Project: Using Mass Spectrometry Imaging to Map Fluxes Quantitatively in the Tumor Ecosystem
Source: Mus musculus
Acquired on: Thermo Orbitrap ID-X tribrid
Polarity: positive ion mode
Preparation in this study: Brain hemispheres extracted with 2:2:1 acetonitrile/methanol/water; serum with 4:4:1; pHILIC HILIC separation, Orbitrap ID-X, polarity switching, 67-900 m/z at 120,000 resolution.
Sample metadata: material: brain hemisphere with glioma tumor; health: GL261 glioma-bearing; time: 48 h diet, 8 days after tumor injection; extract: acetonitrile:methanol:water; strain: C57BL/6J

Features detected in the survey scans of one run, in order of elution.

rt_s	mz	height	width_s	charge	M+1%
626	214.927	5.6e3	16	-	-
626	86.060	5.4e3	18	-	-
626	99.055	5.4e3	24	-	-
626	255.097	4.5e3	21	-	-
626	102.055	4.5e3	35	-	-
628	166.086	1.8e4	31	1	10
628	161.128	1.3e4	8	-	-
628	612.812	9.4e3	147	-	-
628	116.107	7.5e3	14	-	-
628	476.840	3.7e3	16	-	-
630	100.112	3.7e4	31	-	-
630	137.070	7.9e3	24	-	-
630	144.102	7.7e3	10	-	-
630	123.100	5.9e3	29	-	-
632	212.092	3.5e4	16	-	-
632	105.045	1.1e4	16	-	-
632	103.956	8.0e3	18	-	-
632	260.114	4.3e3	18	-	-
632	130.050	4.1e3	51	-	-
632	239.149	2.9e3	64	-	-
634	161.129	3.2e4	12	1	8
634	145.134	1.2e4	10	-	-
634	112.050	1.0e4	8	-	-
634	158.154	8.3e3	33	-	-
634	141.051	7.6e3	29	-	-
634	280.994	5.7e3	195	-	-
634	162.009	4.3e3	60	-	-
634	152.057	3.2e3	104	-	-
636	74.096	8.0e4	16	1	4
636	123.055	5.5e4	76	1	6
636	100.112	4.4e4	12	1	5
636	161.165	3.1e4	45	1	8
636	202.180	2.1e4	396	-	-
636	80.049	1.4e4	16	-	-
636	104.037	1.2e4	8	-	-
636	72.081	8.6e3	43	-	-
636	131.118	7.5e3	22	-	-
636	83.060	7.5e3	14	-	-
636	103.075	6.3e3	12	-	-
636	89.060	5.7e3	22	-	-
636	111.092	5.0e3	8	-	-
636	128.071	5.0e3	31	-	-
638	236.938	6.5e4	283	-	-
638	79.042	6.0e4	10	-	-
638	137.071	5.2e4	16	1	10
638	139.123	8.3e3	16	-	-
638	95.060	5.8e3	37	-	-
638	116.143	5.6e3	37	-	-
638	96.044	5.3e3	43	-	-
638	97.991	5.2e3	12	-	-
638	102.055	5.0e3	10	-	-
638	116.002	4.6e3	117	-	-
638	206.154	4.4e3	39	-	-
638	182.077	2.9e3	39	-	-
640	113.107	5.9e3	10	-	-
640	123.080	5.9e3	63	-	-
640	116.107	5.4e3	22	-	-
640	139.018	4.3e3	31	-	-
640	113.071	3.9e3	33	-	-
640	144.066	3.7e3	55	-	-
640	203.139	3.7e3	107	-	-
640	126.055	3.3e3	55	-	-
640	155.070	3.0e3	25	-	-
642	152.071	1.1e4	22	-	-
642	104.037	1.0e4	16	-	-
642	159.061	3.5e3	33	-	-
642	277.986	3.1e3	88	-	-
644	154.086	7.5e3	18	-	-
644	91.054	7.4e3	22	-	-
644	103.956	6.3e3	10	-	-
646	92.036	4.7e4	10	-	-
646	158.959	2.0e4	63	-	-
646	236.934	7.9e3	16	-	-
646	214.927	5.2e3	53	-	-
646	471.884	3.5e3	141	-	-
648	79.042	5.4e4	10	-	-
648	93.040	8.4e3	39	-	-
648	83.060	8.0e3	23	-	-
648	86.060	4.5e3	18	-	-
650	122.096	8.1e4	8	-	-
650	81.045	4.6e4	16	-	-
650	80.049	1.4e4	51	-	-
650	173.477	1.2e4	20	-	-
650	87.044	9.0e3	27	-	-
650	103.075	6.8e3	25	-	-
650	88.076	6.6e3	25	-	-
650	113.107	6.3e3	14	-	-
650	235.966	6.3e3	60	-	-
650	202.924	4.1e3	139	-	-
650	124.039	3.9e3	103	-	-
650	132.077	3.3e3	18	-	-
652	137.060	5.4e4	10	-	-
652	132.102	4.9e3	25	-	-
652	86.096	4.8e3	14	-	-
652	111.092	4.4e3	19	-	-
652	151.096	4.0e3	33	-	-
652	127.087	3.2e3	170	-	-
652	128.953	3.1e3	27	-	-
654	79.042	4.9e4	12	-	-
654	206.154	4.5e3	41	-	-
